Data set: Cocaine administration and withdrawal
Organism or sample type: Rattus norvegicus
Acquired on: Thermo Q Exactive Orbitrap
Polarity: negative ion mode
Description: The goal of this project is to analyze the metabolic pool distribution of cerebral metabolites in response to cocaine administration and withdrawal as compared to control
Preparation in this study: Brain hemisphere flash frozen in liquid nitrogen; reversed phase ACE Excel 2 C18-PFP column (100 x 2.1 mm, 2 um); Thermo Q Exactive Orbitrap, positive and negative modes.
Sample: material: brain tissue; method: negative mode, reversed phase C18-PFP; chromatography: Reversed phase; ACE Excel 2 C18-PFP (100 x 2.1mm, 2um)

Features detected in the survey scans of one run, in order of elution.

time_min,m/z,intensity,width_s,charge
0.59,133.0,2.3e5,3,1
0.59,147.0,2.0e6,2,1
0.59,129.0,3.1e5,2,1
0.59,356.9,1.8e5,2,-
0.59,259.1,1.7e5,3,-
0.59,117.0,1.1e5,2,1
0.59,343.0,1.1e5,2,-
0.59,245.0,1.0e5,2,-
0.59,454.7,1.0e5,2,1
0.59,464.6,9.7e4,2,-
0.59,103.1,8.6e4,2,-
0.59,488.5,8.4e4,2,-
0.59,115.0,7.8e4,3,-
0.59,440.8,6.4e4,2,-
0.59,87.0,6.1e4,3,-
0.60,96.9,1.1e6,2,1
0.60,292.9,7.2e5,2,-
0.60,171.0,6.1e5,2,1
0.60,269.0,5.9e5,2,1
0.60,366.7,4.0e5,2,-
0.60,390.7,2.9e5,2,-
0.60,397.9,2.0e5,2,-
0.60,495.6,8.3e4,2,1
0.60,145.0,6.9e4,2,-
0.60,101.0,6.5e4,2,-
0.60,176.9,6.2e4,2,-
0.60,174.1,6.0e4,2,1
0.61,300.0,2.1e5,2,1
0.61,188.1,5.4e4,2,-
0.61,629.6,4.5e4,3,-
0.61,430.9,1.2e5,2,-
0.61,238.0,6.8e4,2,1
0.61,386.9,5.9e4,2,-
0.61,504.8,5.6e4,2,-
0.62,333.1,2.1e6,2,1
0.62,146.0,2.0e6,2,-
0.62,244.0,3.0e5,2,-
0.62,258.1,2.0e5,2,-
0.62,132.0,1.4e5,2,-
0.62,140.0,1.3e5,2,1
0.62,102.1,1.3e5,2,-
0.62,289.1,1.0e5,2,1
0.62,128.0,8.2e4,2,-
0.62,427.0,4.4e4,2,1
0.63,218.1,9.1e4,2,-
0.63,329.0,8.4e4,2,-
0.63,399.1,7.0e4,4,-
0.63,308.0,5.8e4,3,-
0.63,469.9,5.3e4,1,-
0.63,195.0,2.2e6,2,1
0.63,165.1,2.6e5,2,1
0.63,390.9,2.4e5,1,1
0.63,361.0,5.4e4,5,-
0.64,135.0,1.9e5,2,-
0.65,124.0,4.0e5,4,1
0.65,104.0,1.8e5,2,-
0.65,245.0,1.6e5,2,1
0.65,236.0,8.2e4,2,-
0.65,266.9,7.2e4,2,-
0.65,335.8,5.8e4,3,-
0.65,606.0,4.5e4,4,1
0.66,89.0,1.7e6,2,1
0.66,214.1,6.8e5,2,1
0.66,88.0,4.6e5,2,-
0.66,284.1,5.9e4,3,-
0.66,311.0,5.2e4,2,-
0.66,450.9,5.1e4,2,1
0.66,188.0,5.0e4,3,-
0.66,291.1,4.8e4,2,-
0.67,118.0,6.5e5,2,-
0.67,305.1,3.1e5,2,1
0.67,145.0,2.8e5,3,-
0.67,298.1,2.7e5,2,1
0.67,318.0,1.3e5,2,1
0.67,268.0,1.1e5,2,-
0.67,275.1,9.1e4,2,-
0.67,117.0,9.0e4,3,-
0.67,269.1,9.0e4,2,-
0.67,401.0,8.0e4,3,1
0.67,393.9,7.8e4,2,1
0.67,276.1,7.4e4,2,-
0.67,304.1,7.2e4,2,-
0.68,366.0,4.9e5,2,1
0.68,359.0,3.8e5,2,-
0.68,325.1,1.8e5,2,1
0.68,161.0,1.8e5,3,1
0.68,332.1,1.6e5,2,-
0.68,365.1,1.3e5,2,-
0.68,404.0,1.2e5,2,-
0.68,286.1,8.5e4,2,-
0.68,388.1,7.7e4,3,-
0.68,92.0,5.8e4,2,-
0.68,381.0,5.6e4,2,-
0.68,411.1,5.6e4,2,-
0.68,262.9,4.7e4,3,-
0.69,179.0,2.0e6,2,1
0.69,186.0,8.1e5,2,1
0.69,185.1,3.7e5,2,-
0.69,373.1,2.3e5,2,1
0.69,119.1,2.0e5,2,-
0.69,101.0,1.4e5,3,-
0.69,113.1,1.1e5,2,-
0.69,184.1,8.7e4,3,-
0.69,435.9,7.7e4,2,-
0.69,225.1,7.1e4,2,-
0.69,372.1,7.0e4,2,-
0.69,143.0,6.4e4,2,-
0.69,397.0,5.9e4,2,-
0.69,260.9,5.9e4,3,1
0.69,278.8,5.9e4,4,-
0.69,403.0,5.6e4,2,-
0.69,93.0,5.3e4,3,-
0.69,123.1,5.2e4,2,-
0.69,232.1,5.0e4,2,1
0.69,331.2,4.7e4,2,-
0.69,351.1,1.8e5,2,1
0.69,250.1,8.5e4,2,-
0.69,222.1,4.6e4,2,-
0.70,164.1,3.3e5,2,1
0.70,344.0,2.9e5,2,1
0.70,87.0,1.2e5,2,-
0.70,360.0,8.8e4,2,-
0.70,353.1,8.7e4,2,1
0.70,350.3,7.9e4,3,-
0.71,155.0,6.3e5,1,1
0.71,128.0,4.0e5,1,-
0.71,376.1,1.7e5,1,1
0.71,308.1,1.5e5,1,1
0.71,315.0,1.2e5,1,1
0.71,347.0,6.2e4,2,1
0.71,385.0,5.7e4,2,-
0.71,369.2,4.8e4,1,-
0.71,173.1,4.3e5,2,1
0.71,357.0,5.6e4,2,-
0.71,688.9,5.6e4,2,-
0.72,167.0,4.7e6,2,1
0.72,335.0,1.8e6,2,1
0.72,515.1,1.1e5,4,-
0.72,540.6,4.7e4,2,-
0.72,502.5,6.8e4,2,-
0.73,91.0,2.3e6,2,1
0.73,135.0,3.8e5,2,1
0.73,183.0,5.8e4,2,-
0.73,321.9,5.2e4,2,-
0.74,154.0,4.3e5,3,-
0.74,509.0,4.0e5,2,1
0.74,611.9,1.3e5,2,1
0.74,280.9,5.4e4,3,-
0.74,599.0,5.2e4,1,-
0.74,438.1,4.8e4,2,-
0.75,341.0,6.3e5,3,1
0.75,683.0,3.3e5,2,1
0.75,496.1,2.4e5,3,1
0.75,161.0,1.6e5,3,1
0.75,786.0,1.1e5,2,1
0.75,889.0,6.4e4,3,1
0.75,386.9,5.7e4,3,-
0.75,221.1,5.1e4,3,-
0.75,715.0,4.6e4,3,1
0.75,114.0,6.0e5,2,1
0.75,953.9,5.8e4,2,1
0.76,375.1,7.1e4,2,-
0.77,166.0,5.9e4,2,-
0.78,158.0,4.7e4,2,-
0.79,316.1,5.2e4,3,1
0.81,253.1,9.4e5,2,1
0.81,507.1,8.4e4,2,1
0.81,427.1,6.8e4,2,1
0.82,173.1,1.3e5,3,-
0.83,677.1,7.9e4,3,1
0.84,503.1,8.9e5,3,1
0.86,389.1,1.1e5,2,1
0.87,116.0,5.8e5,2,1
0.87,196.1,5.7e4,2,-
0.90,179.0,1.5e5,2,1
0.91,304.0,1.1e5,3,1
0.93,151.0,8.0e5,2,1
0.94,817.0,8.7e4,2,1
0.94,533.8,5.7e4,2,1
0.94,665.0,4.5e5,2,1
0.94,382.1,2.8e5,2,1
0.97,415.2,8.5e4,4,1
0.97,196.0,9.4e4,2,-
0.98,190.0,8.1e4,2,1
1.01,665.1,4.0e5,3,1
1.01,283.1,8.0e4,2,1
1.01,160.1,5.2e4,2,-
1.01,201.1,5.0e4,4,1
1.03,226.1,7.2e4,2,1
1.05,111.0,9.5e4,2,-
1.05,363.0,5.9e4,2,1
1.05,181.0,1.5e5,2,1
1.05,243.0,8.6e4,2,1
1.07,192.0,1.8e5,2,1
1.08,151.0,6.3e5,2,1
1.09,148.0,2.1e5,3,1
1.09,979.1,1.1e5,2,1
1.10,349.2,7.3e4,2,1
1.10,976.0,6.5e4,3,1
1.11,357.1,4.6e4,4,1
1.13,755.1,1.3e5,2,1
1.13,122.0,7.3e4,2,1
1.14,377.2,4.5e4,2,1
1.15,827.1,8.8e5,3,1
1.15,183.0,1.1e5,5,1
1.15,165.0,4.9e4,6,1
1.18,299.1,4.6e4,2,1
1.24,962.9,6.2e4,2,1
1.25,135.0,1.1e5,3,1
1.25,168.0,6.5e4,2,1
1.30,989.1,1.4e6,4,1
1.32,223.1,5.7e4,2,1
1.32,242.1,1.7e5,2,1
1.38,236.1,8.5e4,2,1
1.39,130.0,7.2e5,2,1
1.39,737.2,1.0e5,3,1
1.39,344.1,4.6e4,1,-
1.39,818.4,3.8e5,2,1
1.40,899.5,3.8e5,2,1
1.40,278.1,2.9e5,2,1
1.40,980.4,2.4e5,2,1
1.41,981.0,1.8e5,2,-
1.41,557.1,1.8e5,2,1
1.41,318.0,1.2e5,2,1
1.42,521.9,1.8e5,1,1
1.43,438.0,4.7e4,2,-
1.44,243.0,1.1e6,2,1
1.44,133.1,8.1e5,2,1
1.44,487.0,4.1e5,2,1
1.44,111.0,3.7e5,2,-
1.44,393.1,1.2e5,2,1
1.44,377.1,9.0e4,2,1
1.44,344.1,6.1e4,2,1
1.44,587.9,5.9e4,2,1
1.44,386.2,5.4e4,2,1
1.44,486.4,4.8e4,3,-
1.44,374.0,9.6e4,2,1
1.44,329.1,4.5e4,2,1
1.45,130.1,1.1e6,2,1
1.45,554.0,6.1e4,2,1
1.46,310.1,7.8e4,2,1
1.46,461.9,5.8e4,2,1
1.46,218.1,1.8e6,2,1
1.46,437.0,4.8e5,3,1
1.48,232.0,6.1e4,2,1
1.48,257.1,4.7e4,2,1
1.49,204.0,8.7e4,2,1
1.49,384.2,8.5e4,1,1
1.49,501.2,4.9e4,1,1
1.50,247.1,8.8e4,2,1
1.51,443.2,2.8e5,2,1
1.53,314.2,1.0e5,2,1
1.53,283.1,5.1e4,2,1
1.53,216.1,5.6e4,2,1
1.56,405.2,2.3e5,2,1
1.56,673.1,1.4e5,2,1
1.57,267.0,2.3e6,2,1
1.57,535.0,3.2e5,2,1
1.57,802.8,2.2e5,1,1
1.58,275.1,9.3e4,2,1
1.59,429.1,8.8e4,2,1
1.59,697.0,8.0e4,2,1
1.59,283.1,1.6e5,3,1
1.60,380.2,1.3e5,2,1
1.62,282.1,6.8e5,2,-
1.62,412.1,9.4e4,2,1
1.62,565.1,6.9e4,2,1
1.62,848.0,5.7e4,2,1
1.62,203.0,8.7e4,2,1
1.62,170.0,6.4e4,2,-
1.66,344.0,1.1e5,2,1
1.68,274.1,7.1e4,2,1
1.69,210.0,9.4e4,2,1
1.69,933.4,4.6e4,2,1
1.70,176.1,4.7e4,3,1
1.72,369.2,1.4e5,2,1
1.72,314.1,1.1e5,2,1
1.73,238.1,6.2e4,2,1
1.77,416.2,1.0e5,2,1
1.77,279.1,7.2e4,2,1
1.78,426.1,4.7e4,1,1
1.80,252.1,6.3e4,2,1
1.81,369.2,1.4e5,2,1
1.82,585.1,5.4e5,2,1
1.82,292.1,5.0e5,2,1
1.82,207.1,9.1e4,2,-
1.82,584.4,6.0e4,2,-
1.83,281.1,4.8e4,2,1
1.84,233.0,4.0e5,2,1
1.86,296.1,1.2e5,2,1
1.87,364.2,6.6e4,2,1
1.89,411.1,4.4e4,2,1
1.92,220.1,6.6e4,2,1
1.93,172.1,9.5e5,2,1
1.93,249.1,9.6e4,2,1
1.94,188.1,2.6e5,2,1
1.94,171.1,6.8e4,3,-
1.94,549.1,5.9e4,2,1
1.95,368.2,7.4e4,2,-
1.96,683.1,4.7e4,2,1
1.96,164.0,1.7e6,2,1
1.96,274.0,8.5e5,2,1
1.96,328.9,9.8e4,2,1
1.96,434.1,8.1e4,1,1
1.97,217.1,1.4e5,2,1
1.98,222.0,9.8e4,2,1
2.03,345.1,7.2e4,2,1
2.05,416.1,5.4e4,2,1
2.07,258.1,2.7e5,2,1
2.07,518.3,2.2e5,2,1
2.07,777.0,8.6e4,2,1
2.07,235.1,5.5e4,2,-
2.12,188.0,4.8e5,2,1
2.12,144.0,7.4e4,2,1
2.13,326.1,2.8e5,2,1
2.13,515.0,1.3e5,2,1
2.13,165.1,6.4e4,2,1
2.13,652.9,5.9e4,2,1
2.14,518.2,9.7e4,2,1
2.15,683.0,1.3e5,2,1
2.15,874.9,8.9e4,2,1
2.16,356.1,2.3e6,2,1
2.16,712.9,1.6e6,2,1
2.16,194.1,4.8e4,2,1
2.17,564.9,7.3e5,2,1
2.17,721.9,2.2e5,2,1
2.17,564.2,2.2e5,1,-
2.17,712.3,1.1e5,3,-
2.18,208.1,3.1e6,2,1
2.18,417.1,8.0e5,2,1
2.18,365.1,4.7e5,2,1
2.18,207.2,3.7e5,2,-
2.18,416.3,2.4e5,2,-
2.18,573.9,1.9e5,1,1
2.18,560.9,1.1e5,2,1
2.18,648.4,8.1e4,3,1
2.18,573.1,6.2e4,3,-
2.18,439.3,4.7e4,2,1
2.18,413.0,1.2e5,2,1
2.18,570.0,5.9e4,2,1
2.19,412.1,2.6e5,2,-
2.19,411.4,1.5e5,2,-
2.19,272.2,9.0e4,2,1
2.19,500.4,6.8e4,2,1
2.19,549.2,6.0e4,2,1
2.19,568.9,5.3e4,2,-
2.20,203.1,2.5e6,2,1
2.20,544.1,1.8e5,2,1
2.20,551.3,6.6e4,2,1
2.20,407.0,7.8e5,2,1
2.20,633.3,1.2e5,2,1
2.20,427.2,1.1e5,2,1
2.20,721.9,9.8e4,2,1
2.20,429.2,8.6e4,2,1
2.20,839.2,5.1e4,2,1
2.20,518.2,4.7e4,2,1
2.21,241.2,9.1e4,2,1
2.21,222.1,6.6e4,2,1
2.25,356.2,2.8e5,2,1
2.25,712.9,5.7e4,2,1
2.29,249.1,2.0e5,2,1
2.29,499.0,4.8e4,2,1
2.30,176.0,5.1e4,2,1
2.32,194.0,4.4e5,2,1
2.38,122.1,4.5e4,2,-
2.40,444.2,5.1e4,2,1
2.42,269.2,6.3e4,2,1
2.44,881.1,5.7e4,3,-
2.46,231.0,8.2e4,2,1
2.46,224.0,7.3e4,2,-
2.46,261.1,5.4e4,2,1
2.53,202.1,1.0e5,3,-
2.59,309.0,8.7e4,2,1
2.62,414.1,1.9e5,3,1
2.64,389.1,3.5e5,2,1
2.68,225.2,6.2e4,21,1
2.70,236.1,1.2e5,2,1
2.73,446.2,7.2e4,2,1
2.74,414.1,3.3e5,2,1
2.74,814.9,6.0e4,2,1
2.75,187.0,1.0e5,2,1
2.77,400.2,2.9e5,2,1
2.77,801.1,8.0e4,2,-
2.84,739.1,1.4e5,3,1
2.91,419.1,9.3e4,2,1
2.91,198.0,4.9e6,2,1
2.91,200.0,1.5e6,2,1
2.91,396.9,1.1e6,2,1
2.91,398.9,6.5e5,2,1
2.91,821.0,1.3e5,2,1
2.91,421.1,7.9e4,2,1
2.91,620.2,7.4e4,2,1
2.91,618.1,6.8e4,2,1
2.91,818.9,6.4e4,2,1
2.91,822.9,5.9e4,2,1
2.91,181.1,5.0e4,2,1
2.91,474.2,4.5e4,4,1
2.92,922.6,4.6e4,2,-
2.93,736.1,1.9e5,2,1
2.93,738.0,7.9e4,2,1
